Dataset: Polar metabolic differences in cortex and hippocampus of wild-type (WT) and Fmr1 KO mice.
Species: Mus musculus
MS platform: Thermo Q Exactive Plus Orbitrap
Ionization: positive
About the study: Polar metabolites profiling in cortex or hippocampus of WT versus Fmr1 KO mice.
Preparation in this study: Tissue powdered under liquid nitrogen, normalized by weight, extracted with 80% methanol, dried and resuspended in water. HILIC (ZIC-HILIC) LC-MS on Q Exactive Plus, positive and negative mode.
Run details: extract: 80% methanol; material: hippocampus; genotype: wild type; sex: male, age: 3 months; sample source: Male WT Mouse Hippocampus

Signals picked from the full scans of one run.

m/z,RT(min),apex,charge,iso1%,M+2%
237.123,2.25,7.9e4,-,-,-
200.128,2.25,3.8e4,-,-,-
128.107,2.27,1.1e5,-,-,-
213.094,2.27,1.1e5,-,-,-
222.079,2.27,7.6e4,-,-,-
178.107,2.30,1.4e5,-,-,-
149.074,2.30,9.3e4,-,-,-
165.112,2.30,5.5e4,-,-,-
227.175,2.30,5.4e4,-,-,-
217.107,2.30,5.1e4,-,-,-
212.081,2.30,4.8e4,-,-,-
279.093,2.32,7.0e5,-,-,-
103.956,2.32,5.8e5,-,-,-
278.038,2.32,4.2e5,-,-,-
105.954,2.32,3.3e5,-,-,-
172.112,2.32,3.1e5,-,-,-
404.095,2.32,3.1e5,-,-,-
168.069,2.32,3.1e5,-,-,-
183.186,2.32,3.0e5,-,-,-
156.158,2.32,2.8e5,-,-,-
232.190,2.32,2.7e5,-,-,-
243.185,2.32,2.7e5,-,-,-
97.076,2.32,2.7e5,-,-,-
558.560,2.32,2.5e5,-,-,-
449.348,2.32,2.1e5,-,-,-
133.076,2.32,1.7e5,-,-,-
262.253,2.32,1.6e5,-,-,-
280.036,2.32,1.5e5,-,-,-
143.118,2.32,1.5e5,-,-,-
125.107,2.32,1.4e5,-,-,-
94.066,2.32,1.3e5,-,-,-
388.121,2.32,1.3e5,-,-,-
124.087,2.32,1.3e5,-,-,-
129.048,2.32,1.3e5,-,-,-
142.086,2.32,1.2e5,-,-,-
159.075,2.32,9.9e4,-,-,-
109.076,2.32,8.7e4,-,-,-
206.154,2.32,8.6e4,-,-,-
112.051,2.32,8.3e4,-,-,-
280.162,2.32,8.2e4,-,-,-
